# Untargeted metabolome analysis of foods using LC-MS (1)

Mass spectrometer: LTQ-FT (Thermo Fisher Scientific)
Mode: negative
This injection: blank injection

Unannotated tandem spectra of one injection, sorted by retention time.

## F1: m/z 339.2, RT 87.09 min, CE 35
321.2, 1000
323.4, 362
183.0, 285
184.1, 61
271.2, 59
295.3, 40
339.2, 38
322.1, 35
197.0, 33
170.1, 31
239.2, 20
303.4, 18
257.3, 14
233.0, 13
143.2, 12
261.3, 12
267.3, 11
309.2, 11
297.4, 11
278.1, 11

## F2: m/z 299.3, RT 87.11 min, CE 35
281.3, 1000
283.1, 397
255.3, 261
237.2, 198
253.4, 176
254.5, 170
239.2, 156
262.9, 145
284.1, 126
227.0, 103
171.1, 66
257.3, 56
183.9, 42
192.9, 39
211.1, 35
182.9, 27
262.0, 25
263.9, 25
137.0, 22
252.2, 19
215.0, 18
114.9, 17
267.1, 15
221.2, 14
244.9, 14
251.1, 14
279.2, 13
129.0, 12

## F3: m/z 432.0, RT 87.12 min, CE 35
169.0, 1000
281.0, 638
413.3, 618
281.9, 398
387.2, 374
414.2, 334
325.1, 292
167.1, 257
415.3, 238
340.5, 208
307.5, 180
245.2, 170
417.1, 143
300.6, 132
341.5, 127
151.1, 116
231.1, 112
416.4, 102
170.1, 101
423.3, 95
395.4, 92
367.1, 91
337.3, 89
329.6, 89
385.2, 87
397.2, 75
418.1, 72
145.9, 70

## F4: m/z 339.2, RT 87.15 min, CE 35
321.2, 1000
323.3, 279
183.0, 247
322.0, 97
183.9, 76
295.3, 75
197.0, 39
251.3, 32
303.2, 32
170.1, 30
225.0, 27
275.4, 24
271.4, 21
98.7, 18
213.1, 16
293.1, 14
268.1, 13
156.0, 13
239.1, 13
307.4, 11
339.4, 11

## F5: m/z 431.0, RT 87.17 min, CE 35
168.9, 1000
413.4, 888
281.1, 766
395.0, 487
311.3, 354
414.3, 297
431.3, 270
385.2, 242
387.8, 200
370.1, 193
341.3, 189
329.3, 179
410.2, 177
321.5, 148
285.1, 139
389.3, 130
193.1, 126
351.5, 121
340.5, 113
250.2, 105
295.0, 89
218.8, 88
136.7, 83
142.9, 79
363.3, 71
272.0, 67
403.2, 63
231.2, 62

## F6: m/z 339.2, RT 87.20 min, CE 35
321.3, 1000
183.1, 436
323.3, 417
184.1, 88
295.4, 57
271.3, 49
197.2, 45
311.5, 34
225.0, 33
322.3, 23
279.0, 22
339.5, 21
297.2, 21
239.3, 20
199.1, 19
155.1, 17
212.1, 16
275.4, 16
211.2, 16
324.4, 15
243.6, 14
188.0, 13
128.9, 12
309.3, 10

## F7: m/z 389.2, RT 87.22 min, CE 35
371.4, 1000
373.3, 136
372.4, 122
345.4, 101
213.1, 86
362.2, 73
227.3, 70
327.2, 57
343.1, 57
321.1, 50
145.2, 45
353.2, 38
229.0, 26
131.0, 26
337.4, 24
249.1, 21
357.3, 20
286.3, 19
247.6, 18
175.0, 18
162.9, 17
231.0, 15
344.3, 15
347.3, 14
354.3, 13
313.4, 12
271.6, 12
331.3, 12

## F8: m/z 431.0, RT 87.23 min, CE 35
169.0, 1000
280.9, 888
339.2, 547
415.3, 541
413.3, 504
315.4, 454
404.9, 376
282.1, 357
285.0, 313
302.9, 303
187.2, 303
431.0, 288
403.1, 276
403.9, 207
371.0, 203
233.3, 194
300.0, 189
363.9, 184
388.0, 177
385.8, 166
387.1, 166
341.3, 141
228.1, 121
332.0, 120
357.6, 110
342.5, 106
266.0, 98
122.9, 94

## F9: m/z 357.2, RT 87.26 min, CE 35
339.3, 1000
341.3, 158
323.4, 83
187.1, 68
297.2, 56
299.4, 51
313.2, 50
215.1, 48
171.2, 43
285.2, 33
243.1, 33
321.3, 31
201.2, 25
311.4, 23
199.2, 22
259.3, 22
315.3, 21
173.1, 20
283.3, 19
322.1, 16
263.3, 16
257.4, 15
271.4, 15
340.1, 14
301.5, 14
229.1, 13
185.0, 13
227.3, 12

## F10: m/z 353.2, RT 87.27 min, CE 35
335.3, 1000
337.4, 160
259.2, 94
309.3, 60
295.3, 35
317.3, 30
353.2, 27
185.1, 26
336.3, 24
183.1, 24
132.7, 24
241.3, 22
277.3, 21
283.1, 14
285.3, 12

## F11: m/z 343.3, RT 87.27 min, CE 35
325.3, 1000
327.4, 155
299.4, 141
255.3, 71
243.2, 49
215.3, 48
269.2, 33
173.1, 27
295.2, 27
297.3, 25
281.6, 24
275.3, 22
278.9, 22
147.1, 22
315.4, 21
242.6, 20
241.1, 18
284.2, 17
329.5, 15
141.1, 14
153.0, 14
343.3, 13
185.2, 13
298.6, 13
199.0, 12
110.9, 12
283.4, 11

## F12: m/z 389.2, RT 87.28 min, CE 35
371.2, 1000
372.3, 276
373.4, 153
353.4, 98
144.9, 70
337.4, 69
345.0, 63
213.4, 56
343.6, 44
129.1, 43
374.3, 42
227.3, 40
157.2, 36
354.2, 32
301.3, 29
148.8, 27
289.5, 27
335.5, 27
357.3, 26
275.1, 26
162.9, 25
331.6, 25
315.3, 21
204.9, 16
261.1, 15
175.0, 14
347.8, 13
225.2, 13

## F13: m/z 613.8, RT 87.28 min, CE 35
577.1, 1000
575.6, 953
595.4, 772
596.1, 750
597.0, 512
555.6, 480
569.4, 405
568.2, 396
567.1, 385
533.4, 375
552.2, 337
375.1, 301
403.0, 287
538.7, 281
527.0, 241
594.1, 239
556.8, 237
303.0, 232
280.0, 231
490.2, 207
298.0, 196
334.3, 194
437.9, 194
539.7, 188
300.0, 187
220.9, 182
563.5, 181
392.6, 153

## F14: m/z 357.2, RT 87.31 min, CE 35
339.3, 1000
341.3, 201
285.4, 91
323.5, 83
229.1, 59
299.3, 49
271.2, 49
311.3, 42
215.2, 30
313.3, 29
315.4, 26
257.2, 25
171.0, 24
297.3, 20
187.2, 18
263.4, 17
321.5, 16
203.2, 15
287.2, 15
310.4, 15
312.6, 13
259.3, 12
243.2, 12
289.0, 12
301.0, 11
245.2, 11
185.1, 11
172.9, 10

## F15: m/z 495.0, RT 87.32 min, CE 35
431.1, 1000
459.3, 28
477.4, 22
476.4, 20
449.3, 15
448.4, 15
441.4, 13
451.3, 13
401.4, 13

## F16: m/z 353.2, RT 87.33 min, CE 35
335.3, 1000
259.3, 180
337.4, 146
309.2, 77
325.1, 35
277.2, 29
311.2, 28
182.9, 26
317.4, 24
336.6, 23
275.1, 22
318.2, 19
291.0, 17
217.2, 16
295.3, 13
129.1, 12
283.4, 10

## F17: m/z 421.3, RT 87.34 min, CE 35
403.4, 1000
357.3, 417
377.4, 260
325.3, 252
307.4, 171
339.3, 149
341.3, 117
355.3, 101
376.1, 91
170.7, 69
329.5, 59
374.9, 58
152.8, 58
361.5, 55
151.1, 47
359.8, 45
159.2, 41
404.4, 39
385.3, 36
321.5, 33
155.0, 28
257.2, 27
328.1, 25
187.3, 24
375.5, 22
402.3, 19
195.0, 14

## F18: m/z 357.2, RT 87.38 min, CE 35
339.3, 1000
341.4, 133
215.2, 64
297.4, 62
323.3, 51
299.4, 46
313.2, 40
229.2, 35
285.3, 32
185.1, 26
243.2, 25
187.0, 25
201.2, 23
171.0, 23
199.1, 22
269.2, 19
295.2, 19
310.8, 19
257.1, 19
271.2, 17
315.5, 16
273.1, 16
321.4, 15
311.5, 14
263.0, 12
283.4, 11
255.2, 10

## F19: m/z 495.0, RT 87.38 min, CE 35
431.1, 1000
476.4, 48
477.4, 38
451.2, 30
433.4, 12

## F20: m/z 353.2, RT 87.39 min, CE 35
335.3, 1000
337.2, 218
309.3, 108
259.3, 58
183.0, 35
219.2, 26
336.3, 24
281.5, 17
293.1, 17
297.3, 15
241.1, 14
338.7, 12
295.3, 12
181.4, 11
264.1, 10

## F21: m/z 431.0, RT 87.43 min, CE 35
169.0, 1000
281.1, 864
412.6, 226
230.9, 200
413.3, 98
283.0, 76
341.2, 69
310.2, 68
219.1, 66
403.1, 58
387.3, 54
386.5, 46
411.4, 45
199.2, 44
384.1, 40
257.2, 38
401.4, 30
369.1, 29
339.2, 26
170.0, 26
331.3, 26
325.4, 26
355.3, 25
312.1, 22
145.2, 22
431.3, 21
395.2, 21
282.2, 18

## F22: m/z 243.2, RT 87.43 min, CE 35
225.2, 1000
197.2, 735
227.1, 399
199.1, 376
225.8, 122
198.2, 114
92.9, 106
180.9, 99
175.0, 83
183.3, 65
213.1, 65
153.0, 63
185.0, 61
124.9, 45
215.1, 43
167.1, 40
207.1, 32
100.9, 23
210.9, 23
223.1, 16
169.2, 16

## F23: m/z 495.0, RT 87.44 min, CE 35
431.2, 1000
477.3, 33
451.2, 30
476.6, 17
479.1, 14
462.7, 14
459.4, 12
433.5, 11
222.1, 11

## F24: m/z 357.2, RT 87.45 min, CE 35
341.3, 1000
343.2, 86
259.3, 30
332.3, 15
241.2, 13
342.2, 12
313.2, 12
263.4, 10

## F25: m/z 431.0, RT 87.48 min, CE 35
281.1, 1000
169.0, 852
231.0, 144
413.2, 130
282.1, 112
384.9, 103
341.2, 74
430.9, 59
387.3, 53
261.4, 50
395.1, 44
169.9, 42
219.1, 31
233.1, 27
342.3, 26
288.3, 26
415.2, 25
412.3, 23
372.4, 19
411.3, 18
367.2, 17
274.9, 17
323.4, 15
277.3, 14
327.2, 14
331.2, 14
344.3, 13
234.8, 12

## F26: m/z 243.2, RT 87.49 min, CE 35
197.2, 1000
225.2, 848
227.1, 440
181.2, 411
225.9, 321
195.2, 315
199.2, 311
227.9, 254
92.9, 243
207.1, 223
201.0, 166
175.1, 126
83.9, 115
149.0, 80
223.2, 79
160.9, 60
200.2, 59
184.9, 56
213.1, 55
211.0, 43
156.9, 39
155.0, 36

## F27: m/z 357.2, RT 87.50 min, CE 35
341.3, 1000
343.2, 56
315.0, 28
327.5, 18
323.4, 14

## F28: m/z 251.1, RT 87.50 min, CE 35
251.0, 1000
233.2, 863
209.1, 750
207.3, 531
195.2, 485
223.1, 463
208.1, 234
214.9, 228
194.4, 206
234.7, 190
197.3, 168
84.8, 155
183.4, 126
150.1, 88
108.8, 82
137.2, 76
125.1, 64
153.1, 62
193.2, 50
107.0, 46
96.7, 42
222.0, 38
165.0, 25

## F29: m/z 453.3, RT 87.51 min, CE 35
407.3, 1000
435.4, 93
436.2, 60
434.7, 46
381.4, 31
411.1, 31
199.6, 25
385.0, 23
369.2, 22
353.8, 21
363.6, 20
243.3, 18
403.5, 18
409.6, 17
156.8, 16
371.1, 15
225.3, 14
367.1, 13
415.3, 12
324.2, 12
410.3, 12
426.4, 12
198.9, 12
392.7, 11
351.1, 10

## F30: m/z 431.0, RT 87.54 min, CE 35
169.0, 1000
281.1, 830
413.3, 160
231.1, 113
340.6, 83
386.4, 80
326.2, 59
341.4, 44
412.2, 38
339.3, 36
387.4, 36
396.3, 32
384.1, 28
179.2, 28
314.1, 28
373.9, 28
219.0, 25
260.9, 21
169.8, 18
171.2, 17
389.5, 17
369.3, 17
261.9, 16
367.4, 16
259.2, 15
150.7, 15
263.2, 14
213.1, 13

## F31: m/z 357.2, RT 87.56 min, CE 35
341.4, 1000
343.3, 33
315.1, 22
342.6, 19
300.8, 17
323.4, 15
134.8, 11
327.4, 11
325.4, 10

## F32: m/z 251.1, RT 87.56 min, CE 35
251.2, 1000
209.3, 561
195.1, 389
233.1, 347
207.0, 289
223.0, 228
181.2, 225
215.0, 181
222.2, 179
197.3, 131
152.0, 89
221.4, 66
208.2, 62
234.8, 59
183.1, 55
80.0, 53
193.1, 50
191.1, 47
234.2, 46
148.7, 45
97.1, 39
111.3, 21
205.2, 20

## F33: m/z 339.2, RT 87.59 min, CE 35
321.3, 1000
183.0, 496
323.3, 293
184.0, 82
295.3, 78
271.4, 51
339.3, 51
277.3, 45
197.1, 40
170.1, 30
322.3, 20
225.1, 19
241.3, 15
297.3, 14
211.0, 12
154.7, 11
213.2, 11

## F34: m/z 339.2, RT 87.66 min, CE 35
321.3, 1000
183.0, 533
323.4, 349
295.2, 110
184.0, 83
197.1, 57
311.2, 46
322.0, 37
198.1, 34
297.3, 23
339.5, 23
171.1, 19
245.3, 17
296.2, 16
211.1, 16
271.4, 15
213.2, 14
279.1, 14
277.3, 13
275.3, 13
155.1, 12
309.6, 12
257.4, 11
263.6, 10

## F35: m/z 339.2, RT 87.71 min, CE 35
321.3, 1000
183.1, 482
323.4, 378
184.1, 128
295.1, 72
271.2, 62
321.9, 58
275.1, 43
197.2, 34
339.0, 28
311.2, 26
211.2, 25
140.9, 25
255.0, 23
198.1, 21
119.1, 21
239.0, 19
303.4, 18
225.1, 17
245.6, 14
283.2, 14
159.1, 12
170.2, 11
156.0, 11

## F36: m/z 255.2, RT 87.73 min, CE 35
211.1, 1000
237.2, 711
183.1, 99
193.2, 94
195.2, 64
227.1, 51
236.5, 42
218.1, 37
197.0, 31
98.7, 29
239.0, 27
192.6, 21
225.1, 19
238.3, 19
211.8, 17
139.3, 14
187.3, 14
196.3, 14
169.2, 13
83.1, 12
151.0, 11

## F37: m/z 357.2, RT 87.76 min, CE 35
339.3, 1000
341.3, 256
299.3, 113
323.3, 75
313.3, 70
315.3, 68
285.2, 61
297.2, 61
271.2, 59
263.3, 48
185.2, 40
187.1, 39
340.2, 31
215.2, 30
229.3, 28
255.4, 27
171.1, 26
241.1, 23
257.1, 20
287.3, 19
243.0, 19
201.2, 18
233.6, 18
325.4, 17
173.1, 16
283.5, 14
213.3, 13
311.3, 13

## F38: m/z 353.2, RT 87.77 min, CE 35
335.3, 1000
337.3, 199
259.3, 85
309.3, 60
307.2, 59
317.2, 35
295.7, 29
319.3, 24
277.3, 22
285.2, 22
325.4, 19
182.9, 16
333.4, 16
293.1, 16
310.1, 14
170.9, 14
338.2, 14
303.4, 11

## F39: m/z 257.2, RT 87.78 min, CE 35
239.1, 1000
211.2, 450
213.2, 255
241.2, 148
195.1, 91
221.1, 44
231.1, 42
227.0, 40
240.1, 29
92.6, 26
95.0, 22
185.0, 21
237.0, 20
131.9, 18
155.2, 16
229.4, 16
141.2, 13

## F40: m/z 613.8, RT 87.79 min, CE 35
595.3, 1000
568.9, 868
567.9, 700
597.1, 492
567.1, 457
558.0, 433
483.4, 364
551.3, 271
454.3, 252
289.4, 246
369.2, 239
338.9, 211
476.8, 190
517.3, 178
577.6, 173
387.1, 165
511.4, 162
578.5, 151
465.0, 108
533.2, 96
355.6, 84
566.0, 71
309.1, 70
237.3, 67
382.8, 59
481.2, 53
558.6, 52

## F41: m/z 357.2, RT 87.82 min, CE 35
339.3, 1000
341.4, 186
297.3, 69
323.3, 67
187.1, 62
299.3, 59
315.3, 55
185.0, 54
257.2, 48
285.3, 45
313.2, 40
215.2, 34
231.3, 26
201.2, 23
173.2, 21
311.3, 21
271.3, 18
170.9, 18
283.3, 17
243.4, 16
321.2, 15
225.5, 14
229.2, 14
269.3, 14
143.1, 14
289.0, 12
301.3, 12
200.1, 11

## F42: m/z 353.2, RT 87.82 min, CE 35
335.3, 1000
337.3, 122
259.2, 105
336.6, 51
309.3, 49
241.2, 30
183.0, 23
184.0, 22
325.2, 21
293.1, 19
205.2, 12
207.1, 11

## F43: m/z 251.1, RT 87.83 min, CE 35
195.0, 1000
209.2, 854
251.1, 467
233.3, 388
232.6, 375
235.3, 301
223.2, 185
207.2, 173
178.9, 130
206.3, 128
214.8, 92
149.1, 75
153.2, 65
98.9, 51
178.0, 48
111.1, 45
208.2, 42
183.2, 38
205.1, 33

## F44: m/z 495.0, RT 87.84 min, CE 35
431.1, 1000
477.4, 125
451.4, 93
476.6, 92
449.4, 38
456.3, 26
459.1, 24
448.8, 22
144.7, 21
433.5, 20
453.6, 19
478.5, 16
213.0, 15
419.4, 13
409.3, 11
224.7, 11

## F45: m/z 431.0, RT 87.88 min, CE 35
169.0, 1000
281.0, 751
413.1, 688
412.1, 193
384.3, 162
339.3, 157
371.2, 148
385.3, 137
337.3, 112
431.2, 103
355.4, 99
180.1, 92
351.3, 81
395.4, 75
283.4, 74
387.0, 74
325.6, 59
386.3, 58
202.9, 53
264.1, 49
231.1, 46
251.5, 42
397.1, 40
184.9, 39
185.9, 35
311.7, 34
372.3, 33
152.0, 31

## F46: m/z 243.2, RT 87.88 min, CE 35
199.2, 1000
197.1, 822
181.1, 668
225.2, 662
226.0, 624
183.3, 338
207.1, 302
227.3, 300
149.0, 196
185.3, 111
157.1, 98
116.7, 90
137.2, 75
198.3, 71
195.3, 66
169.5, 62
175.3, 59
200.4, 59
150.9, 58
141.1, 57
171.3, 55
174.0, 47
147.3, 38

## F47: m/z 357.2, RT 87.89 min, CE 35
339.3, 1000
341.4, 207
323.3, 98
299.3, 73
285.2, 56
187.0, 49
271.2, 46
243.2, 41
311.2, 33
340.4, 32
315.2, 32
273.3, 31
245.4, 30
173.2, 23
263.5, 23
297.4, 21
201.2, 21
296.7, 20
185.1, 20
295.0, 17
313.4, 15
157.0, 14
337.3, 14
229.5, 14
171.1, 12
227.2, 12
257.2, 12
217.4, 10

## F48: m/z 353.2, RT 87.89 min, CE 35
335.2, 1000
337.4, 183
259.3, 62
317.3, 59
336.7, 49
307.2, 34
277.0, 32
309.5, 27
183.0, 26
193.1, 21
281.3, 20
295.1, 18
285.5, 17
190.7, 16
293.3, 16
291.3, 14
273.4, 12
301.3, 11
225.2, 10

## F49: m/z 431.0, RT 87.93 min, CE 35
281.1, 1000
169.0, 812
413.2, 435
385.6, 203
386.8, 186
395.1, 143
412.0, 134
339.2, 120
359.3, 112
231.1, 108
343.4, 101
342.7, 101
397.1, 93
383.4, 84
285.2, 79
384.3, 77
431.0, 75
219.0, 74
305.1, 60
314.0, 50
405.1, 48
351.0, 46
403.5, 45
369.1, 44
282.7, 43
414.1, 42
399.2, 41
393.2, 39

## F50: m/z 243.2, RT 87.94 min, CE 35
225.1, 1000
199.2, 801
225.9, 596
197.1, 550
183.2, 286
181.2, 269
215.2, 219
95.0, 215
227.2, 213
201.2, 204
184.8, 147
207.1, 133
195.1, 62
119.2, 53
211.2, 45
144.9, 39
214.1, 30
103.0, 26

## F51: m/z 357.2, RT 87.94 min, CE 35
341.3, 1000
343.3, 51
315.1, 21
342.2, 15
323.3, 10
